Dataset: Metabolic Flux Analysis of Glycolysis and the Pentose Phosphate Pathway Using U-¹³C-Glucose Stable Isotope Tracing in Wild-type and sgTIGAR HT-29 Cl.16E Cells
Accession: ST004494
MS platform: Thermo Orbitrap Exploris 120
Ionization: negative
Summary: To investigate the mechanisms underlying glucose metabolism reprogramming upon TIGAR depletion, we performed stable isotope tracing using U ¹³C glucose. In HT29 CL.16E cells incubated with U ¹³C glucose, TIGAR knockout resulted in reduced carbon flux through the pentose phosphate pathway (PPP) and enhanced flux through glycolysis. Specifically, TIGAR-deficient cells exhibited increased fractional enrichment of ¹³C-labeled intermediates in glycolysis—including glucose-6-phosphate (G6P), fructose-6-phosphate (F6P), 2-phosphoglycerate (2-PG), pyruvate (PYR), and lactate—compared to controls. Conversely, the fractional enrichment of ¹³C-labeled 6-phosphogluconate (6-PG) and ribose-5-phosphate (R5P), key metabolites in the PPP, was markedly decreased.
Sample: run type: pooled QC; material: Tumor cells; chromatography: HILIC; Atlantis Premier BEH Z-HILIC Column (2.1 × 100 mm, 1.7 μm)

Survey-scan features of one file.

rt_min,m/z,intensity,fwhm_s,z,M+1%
3.72,118.9926,1.5e5,4,-,-
3.74,132.9464,2.5e5,3,-,-
3.74,134.9435,9.5e4,9,-,-
3.74,156.9975,9.2e4,5,-,-
3.74,156.9992,8.6e4,9,-,-
3.74,142.9752,4.5e4,10,-,-
3.76,87.0088,1.7e5,2,-,-
3.77,156.9876,2.2e5,5,-,-
3.77,108.0315,5.7e4,1,-,-
3.79,105.0193,2.6e4,2,-,-
3.79,122.0346,3.4e4,5,-,-
3.80,80.0016,2.3e5,8,-,-
3.80,98.0248,9.2e4,5,-,-
3.80,70.9835,8.4e4,2,-,-
3.81,109.0155,9.2e4,2,-,-
3.81,120.0267,2.2e4,11,-,-
3.82,119.0364,3.1e4,10,-,-
3.82,148.0074,7.3e4,7,-,-
3.83,109.0156,8.9e4,2,-,-
3.83,86.0069,8.3e4,7,-,-
3.83,108.0316,6.3e4,5,-,-
3.83,90.0097,5.2e4,3,-,-
3.84,122.0346,3.2e4,4,-,-
3.84,145.0268,1.4e5,5,-,-
3.84,126.0314,8.7e4,3,-,-
3.85,104.0128,1.0e5,7,-,-
3.85,78.9590,7.7e4,2,-,-
3.86,134.0472,2.3e5,6,-,-
3.86,118.0160,1.4e5,3,-,-
3.86,117.0206,1.0e5,11,1,7
3.86,131.0349,5.5e4,3,-,-
3.87,101.0247,9.5e4,3,-,-
3.87,108.0315,5.2e4,5,-,-
3.87,94.9806,3.4e4,3,-,-
3.89,75.0088,1.5e5,3,-,-
3.89,101.0244,1.2e5,2,-,-
3.89,98.0248,9.9e4,6,-,-
3.89,95.0138,5.0e4,2,-,-
3.90,95.0138,9.8e4,2,1,8
3.90,143.0211,3.5e4,16,-,-
3.90,88.0040,2.8e4,6,-,-
3.90,103.0176,2.7e4,3,-,-
3.91,71.0139,2.0e5,4,1,6
3.91,73.0295,2.0e5,7,-,-
3.91,96.0203,1.9e5,5,-,-
3.91,83.0251,1.8e5,3,1,5
3.91,111.0200,1.2e5,5,-,-
3.91,116.0353,7.3e4,5,-,-
3.91,131.0349,6.2e4,8,-,-
3.91,83.0139,2.8e4,5,-,-
3.92,154.0622,4.8e4,6,1,8
3.92,76.9700,3.7e4,7,-,-
3.92,120.0166,2.6e4,5,-,-
3.92,101.0244,1.3e5,4,-,-
3.92,105.0193,7.9e4,3,-,-
3.92,112.9993,6.2e4,7,-,-
3.93,126.0309,1.2e5,11,-,-
3.93,93.0094,1.1e5,3,-,-
3.93,103.0176,2.5e4,3,-,-
3.93,125.0358,2.2e4,14,-,-
3.94,118.9926,1.6e5,4,-,-
3.94,132.0302,1.6e5,3,1,6
3.94,142.0509,1.0e5,8,-,-
3.94,102.0197,9.2e4,3,1,4
3.94,115.0512,3.3e4,3,-,-
3.95,90.0097,7.1e4,6,-,-
3.95,115.0594,5.7e4,6,-,-
3.95,106.0411,3.7e4,13,-,-
3.95,119.0362,2.4e4,6,-,-
3.95,105.0193,1.5e5,2,-,-
3.95,116.9286,1.1e5,2,-,-
3.95,128.0379,2.9e4,3,-,-
3.95,97.0408,2.8e4,5,-,-
3.96,71.0138,8.5e4,2,-,-
3.97,138.0197,2.4e4,16,-,-
3.98,92.0254,1.1e5,4,-,-
3.98,111.0200,1.2e5,4,-,-
3.98,98.9490,7.8e4,6,-,-
3.98,90.0279,6.4e4,3,-,-
3.98,119.9470,4.8e4,2,-,-
3.98,137.0357,3.5e4,10,1,9
3.99,75.0088,1.9e5,7,-,-
3.99,83.0251,1.8e5,5,-,-
3.99,126.9051,1.5e5,11,-,-
3.99,112.9992,5.7e4,2,-,-
3.99,134.8651,5.4e4,11,-,-
3.99,118.9183,4.8e4,10,-,-
3.99,137.9178,2.6e4,18,-,-
4.00,116.0354,8.5e4,11,-,-
4.00,122.0248,2.3e4,9,-,-
4.00,99.0064,2.2e4,14,-,-
4.01,118.9926,1.8e5,4,1,3
4.01,141.0103,3.4e4,6,-,-
4.01,143.9914,2.2e4,13,-,-
4.01,136.8630,2.2e4,10,-,-
4.01,98.0248,1.0e5,9,-,-
4.01,101.0247,9.4e4,2,-,-
4.01,132.8678,7.4e4,12,-,-
4.02,73.0295,2.2e5,8,-,-
4.02,158.9390,1.1e5,6,-,-
4.02,85.0295,7.7e4,4,-,-
4.02,146.0823,2.7e4,4,-,-
4.02,103.0176,2.7e4,4,-,-
4.02,121.9441,2.6e4,7,-,-
4.02,154.9474,2.3e4,10,-,-
4.03,71.0138,8.9e4,4,-,-
4.03,119.9473,6.1e4,4,-,-
4.03,80.9168,3.5e4,8,-,-
4.03,119.0362,2.3e4,3,-,-
4.03,105.0193,2.6e5,7,-,-
4.03,109.0156,7.9e4,9,1,6
4.03,123.9022,5.2e4,13,-,-
4.03,78.9189,3.2e4,10,-,-
4.04,88.0404,2.9e5,4,-,-
4.04,136.0332,1.5e5,2,-,-
4.04,93.0094,1.2e5,4,-,-
4.04,122.0343,3.2e4,2,-,-
4.04,129.0193,2.4e4,5,-,-
4.05,150.0490,5.2e4,7,-,-
4.05,112.0404,5.1e4,8,-,-
4.05,84.0455,3.8e4,4,-,-
4.05,113.9890,3.0e4,16,-,-
4.05,131.0480,2.5e4,3,-,-
4.05,141.0109,2.5e4,3,-,-
4.06,98.9490,8.2e4,8,-,-
4.06,108.0316,5.5e4,8,-,-
4.06,139.0512,4.5e4,4,-,-
4.06,139.0432,3.5e4,2,-,-
4.06,109.0156,1.1e5,2,-,-
4.06,142.0509,1.0e5,2,-,-
4.06,119.9470,9.6e4,3,-,-
4.06,92.9280,4.7e4,6,-,-
4.06,94.9251,3.5e4,2,-,-
4.07,118.9926,2.1e5,5,-,-
4.08,73.0295,2.0e5,2,-,-
4.08,118.0159,1.5e5,9,-,-
4.08,87.0452,1.4e5,2,-,-
4.08,96.9696,3.2e4,18,-,-
4.08,91.0301,9.5e4,17,-,-
4.09,143.9156,3.9e4,5,-,-
4.09,85.9996,3.5e4,11,-,-
4.09,114.9340,2.4e4,8,-,-
4.10,69.9991,2.3e4,8,-,-
4.10,119.0349,8.8e4,3,-,-
4.10,98.0248,8.7e4,3,-,-
4.11,92.0255,1.5e5,5,-,-
4.11,114.0197,7.6e4,3,-,-
4.11,108.0204,3.0e4,6,-,-
4.12,135.8949,2.2e5,2,-,-
4.12,111.0200,1.4e5,5,-,-
4.12,90.0097,1.2e5,12,-,-
4.12,99.9258,7.0e4,5,-,-
4.12,131.0240,6.3e4,19,-,-
4.12,70.0298,3.8e4,3,-,-
4.13,104.0129,2.8e5,12,-,-
4.13,121.0156,2.7e5,6,-,-
4.13,139.0433,2.4e5,3,-,-
4.13,136.0265,1.7e5,42,-,-
4.13,72.9931,1.6e5,7,-,-
4.13,132.9004,1.1e5,2,-,-
4.13,82.0285,1.1e5,25,-,-
4.13,155.0462,9.1e4,4,-,-
4.13,103.0176,7.2e4,31,-,-
4.13,146.9877,7.0e4,19,-,-
4.13,81.9531,2.8e5,2,-,-
4.13,71.0139,2.7e5,4,-,-
4.13,73.0295,2.6e5,7,-,-
4.13,80.9651,2.1e5,2,-,-
4.13,83.0250,1.6e5,5,-,-
4.13,86.0247,1.5e5,3,-,-
4.13,112.9993,1.5e5,21,-,-
4.13,126.0310,1.5e5,7,-,-
4.13,92.0128,1.4e5,45,-,-
4.13,94.9808,1.3e5,3,-,-
4.13,123.0186,1.2e5,34,-,-
4.13,106.0285,1.2e5,30,-,-
4.13,91.0504,9.8e4,3,-,-
4.13,115.9207,9.1e4,2,-,-
4.13,157.0393,6.6e4,36,-,-
4.13,133.0392,6.6e4,20,-,-
4.13,80.9567,5.6e4,2,-,-
4.13,116.0255,4.2e4,17,-,-
4.14,112.0153,1.9e5,46,-,-
4.14,109.0156,1.9e5,25,-,-
4.14,134.0110,1.4e5,42,-,-
4.14,101.0244,1.3e5,5,-,-
4.14,142.0510,1.1e5,5,-,-
4.14,94.0240,7.3e4,31,-,-
4.14,115.0594,5.7e4,10,-,-
4.14,123.0315,5.1e4,6,-,-
4.14,156.0190,5.0e4,18,-,-
4.14,111.0313,4.4e4,7,-,-
4.14,94.0173,4.4e4,5,-,-
4.14,143.0714,4.1e4,3,-,-
4.14,110.0360,4.0e4,19,-,-
4.14,159.0426,3.6e4,26,-,-
4.15,85.0295,1.9e5,3,-,-
4.15,113.0244,1.5e5,2,-,-
4.15,79.0176,1.4e5,7,-,-
4.15,99.9942,4.6e4,18,-,-
4.15,127.9889,4.1e4,10,-,-
4.15,120.0206,1.1e5,14,-,-
4.15,83.0125,3.9e4,16,-,-
4.15,113.0550,2.6e4,13,-,-
4.16,121.0156,2.8e5,4,1,8
4.16,127.0014,2.1e5,19,-,-
4.16,147.0185,1.1e5,41,-,-
4.16,107.0236,9.4e4,33,-,-
4.16,141.1302,9.0e4,4,-,-
4.16,82.0037,7.1e4,5,-,-
4.16,134.0348,5.3e4,20,-,-
4.16,136.0153,3.7e4,16,-,-
4.16,147.0421,3.0e4,18,-,-
4.17,118.9695,1.7e5,5,-,-
4.17,132.0442,2.3e4,2,-,-
4.17,99.0064,2.1e5,18,-,-
4.17,108.0316,1.4e5,25,-,-
4.17,145.0393,6.2e4,32,-,-
4.18,141.0051,1.4e5,6,-,-
4.18,133.0269,4.6e4,9,-,-
4.18,138.0295,2.8e4,9,-,-
4.19,119.0482,3.8e4,2,-,-
4.19,75.0218,2.7e4,5,-,-
4.19,148.0505,4.7e4,24,-,-
4.19,132.0315,2.1e4,7,-,-
4.20,122.0235,5.4e4,17,-,-
4.21,150.0185,3.1e4,16,-,-
4.22,116.9725,2.8e5,11,-,-
4.23,141.0071,2.8e5,7,-,-
4.23,121.0156,2.7e5,5,-,-
4.23,134.0235,5.5e4,19,-,-
4.23,141.0033,1.2e5,5,-,-
4.23,136.0458,3.0e4,14,-,-
4.23,149.0226,2.5e4,4,-,-
4.24,155.0323,4.0e4,14,-,-
4.25,147.0311,3.7e4,21,-,-
4.26,127.0514,1.5e5,3,-,-
4.26,82.0037,7.1e4,4,-,-
4.27,118.0160,2.5e5,3,-,-
4.27,124.0073,1.0e5,3,-,-
4.27,122.0347,7.7e4,21,-,-
4.28,133.0153,2.8e4,3,-,-
4.28,145.0351,2.1e4,14,-,-
4.29,82.0036,5.9e4,2,-,-
4.30,108.0125,1.4e5,2,-,-
4.30,127.9967,4.9e4,14,-,-
4.30,121.0394,4.3e4,23,-,-
4.30,148.0268,2.9e4,10,-,-
4.32,121.0156,2.8e5,2,-,-
4.32,104.0129,2.3e5,4,-,-
4.32,79.0176,1.3e5,17,-,-
4.32,124.0074,1.1e5,8,-,-
4.32,140.6726,2.5e4,3,-,-
4.33,141.0605,1.1e5,13,-,-
4.33,140.9988,9.5e4,3,-,-
4.33,107.0125,6.4e4,24,-,-
4.34,130.0874,2.7e5,5,-,-
4.34,118.0160,2.4e5,6,-,-
4.34,141.1299,8.7e4,4,-,-
4.34,119.0363,7.7e4,31,-,-
4.34,133.0271,4.2e4,10,-,-
4.34,145.0159,2.9e4,17,-,-
4.34,114.0560,2.8e5,2,-,-
4.34,121.0157,2.5e5,12,-,-
4.34,82.0172,4.1e4,12,-,-
4.37,81.0049,3.1e4,6,-,-
4.37,114.9206,2.7e4,4,-,-
4.37,146.0470,2.2e4,13,-,-
4.38,141.0266,2.0e5,5,-,-
4.38,98.0248,3.9e4,8,-,-
4.38,138.0295,2.7e4,5,-,-
4.39,89.0244,2.7e5,11,-,-
4.39,141.0284,9.7e4,6,-,-
4.39,76.9700,3.7e4,4,-,-
4.39,136.0400,2.1e4,7,-,-
4.40,149.0459,4.1e4,3,-,-
4.41,90.0098,9.8e4,16,-,-
4.41,140.9512,2.3e4,4,-,-
4.43,118.0160,1.8e5,6,-,-
4.44,143.9914,1.8e5,8,-,-
4.44,116.9725,1.1e5,5,-,-
4.44,140.9014,2.7e4,5,-,-
4.45,98.0248,3.8e4,3,-,-
4.46,91.0302,6.4e4,7,-,-
4.46,100.0403,2.2e4,11,-,-
4.47,73.0295,1.7e5,6,-,-
4.47,71.0139,4.8e4,10,-,-
4.48,141.0352,2.8e4,5,-,-
4.48,119.9469,2.1e4,4,-,-
4.48,116.0717,2.4e5,3,-,-
4.48,141.1318,2.8e4,4,-,-
4.48,141.0587,2.6e4,3,-,-
4.49,143.9914,2.3e5,5,-,-
4.49,113.0244,6.8e4,7,-,-
4.50,85.0295,1.2e5,7,-,-
4.50,76.9700,1.0e5,6,-,-
4.50,156.9909,7.0e4,56,-,-
4.50,120.0166,6.4e4,5,-,-
4.51,72.0091,2.1e5,2,-,-
4.53,80.0018,2.7e5,3,-,-
4.53,119.0543,2.4e5,4,1,11
4.53,122.0345,5.0e4,23,-,-
4.53,124.0405,4.1e4,78,-,-
4.53,97.0407,3.7e4,3,-,-
4.53,107.0363,3.0e4,11,-,-
4.53,108.0315,9.7e4,8,-,-
4.53,126.0309,9.3e4,28,-,-
4.53,94.9806,8.3e4,23,-,-
4.53,131.9834,6.8e4,3,-,-
4.54,72.0091,2.9e5,3,-,-
4.54,75.0087,2.8e5,5,-,-
4.54,75.0218,1.8e5,3,-,-
4.54,109.0156,1.5e5,5,-,-
4.54,130.0510,1.3e5,4,-,-
4.54,154.9474,1.1e5,3,-,-
4.54,90.0098,1.0e5,20,-,-
4.54,136.0516,1.0e5,5,-,-
4.54,101.0244,8.9e4,29,-,-
4.54,110.0724,5.8e4,5,-,-
4.54,115.9207,5.3e4,3,-,-
4.54,110.0360,4.0e4,25,-,-
4.54,100.9336,3.8e4,2,-,-
4.54,87.0200,3.7e4,3,-,-
4.54,100.9461,2.9e4,10,-,-
4.54,152.9959,2.2e4,2,-,-
4.55,112.9856,2.6e5,6,-,-
4.55,124.0074,2.4e5,5,1,8
4.55,73.0295,2.0e5,6,-,-
4.55,71.0139,1.3e5,4,-,-
4.55,155.0461,1.3e5,5,-,-
4.55,93.0458,1.2e5,5,-,-
4.55,119.9761,6.3e4,7,-,-
4.55,155.0594,6.2e4,5,-,-
4.55,102.0197,2.1e4,5,-,-
4.55,104.0128,1.9e5,8,-,-
4.55,126.9051,1.4e5,9,-,-
4.55,79.0176,1.0e5,9,-,-
4.55,136.0333,4.3e4,4,-,-
4.55,142.0158,2.9e4,5,-,-
4.55,120.0373,2.4e4,5,-,-
4.56,148.9701,5.8e4,8,-,-
4.56,118.0411,3.1e4,11,-,-
4.56,146.9582,2.4e4,5,-,-
4.57,93.0094,1.4e5,30,-,-
4.57,112.9225,1.1e5,15,-,-
4.57,98.0248,7.3e4,8,-,-
4.57,99.0563,3.6e4,3,-,-
4.57,99.0200,2.3e4,5,-,-
4.57,118.0159,2.2e5,5,-,-
4.57,101.0720,1.4e5,3,-,-
4.57,146.0595,1.3e5,3,-,-
4.57,125.0358,8.2e4,4,-,-
4.57,82.0298,5.3e4,3,-,-
4.57,138.9877,2.8e4,7,-,-
4.58,104.0128,1.6e5,2,-,-
4.58,84.0454,1.1e5,3,-,-
4.58,91.0301,9.6e4,8,-,-
4.58,96.0091,5.9e4,33,-,-
4.58,97.0408,4.4e4,4,-,-
4.58,110.0248,2.5e4,13,-,-
4.59,94.0298,2.4e4,4,-,-
4.59,141.0303,2.3e4,8,-,-
4.59,114.9493,2.1e4,13,-,-
4.60,121.0156,2.3e5,9,-,-
4.60,119.9470,7.5e4,6,-,-
4.60,147.9630,3.4e4,8,-,-
4.61,80.9168,5.3e4,6,-,-
4.62,116.0717,2.5e5,2,-,-
4.62,91.0302,8.6e4,6,-,-
4.63,118.9183,4.5e4,5,-,-
4.63,134.8651,2.4e4,27,-,-
4.64,109.0157,1.5e5,5,-,-
4.64,117.9287,9.2e4,8,-,-
4.64,78.9189,5.1e4,8,-,-
4.64,121.9441,3.9e4,8,-,-
4.64,158.9390,1.1e5,12,-,-
4.64,72.0091,1.1e5,3,-,-
4.64,104.0353,6.7e4,2,-,-
4.64,114.9341,4.9e4,5,-,-
4.64,101.9809,2.8e4,6,-,-
4.65,112.9856,2.7e5,5,-,-
4.65,119.0174,1.6e5,4,-,-
4.65,112.9225,1.1e5,2,-,-
4.65,132.8678,3.2e4,31,-,-
4.66,110.0724,8.3e4,2,1,12
4.66,141.0111,8.2e4,5,-,-
4.66,98.0248,6.3e4,3,-,-
4.66,78.9590,1.4e5,2,-,-
4.67,112.9856,2.6e5,3,-,-
4.67,93.0458,2.3e5,4,1,7
4.67,136.0516,1.8e5,3,1,7
4.67,152.9959,1.3e5,3,-,-
4.67,110.0724,1.2e5,3,1,8
4.67,158.0433,6.0e4,3,-,-
4.67,108.0567,5.0e4,4,-,-
4.67,149.0457,4.6e4,5,-,-
4.67,105.0193,4.0e4,5,-,-
4.67,81.0458,3.4e4,5,-,-
4.67,87.0564,2.7e4,3,-,-
4.68,116.0717,2.5e5,5,-,-
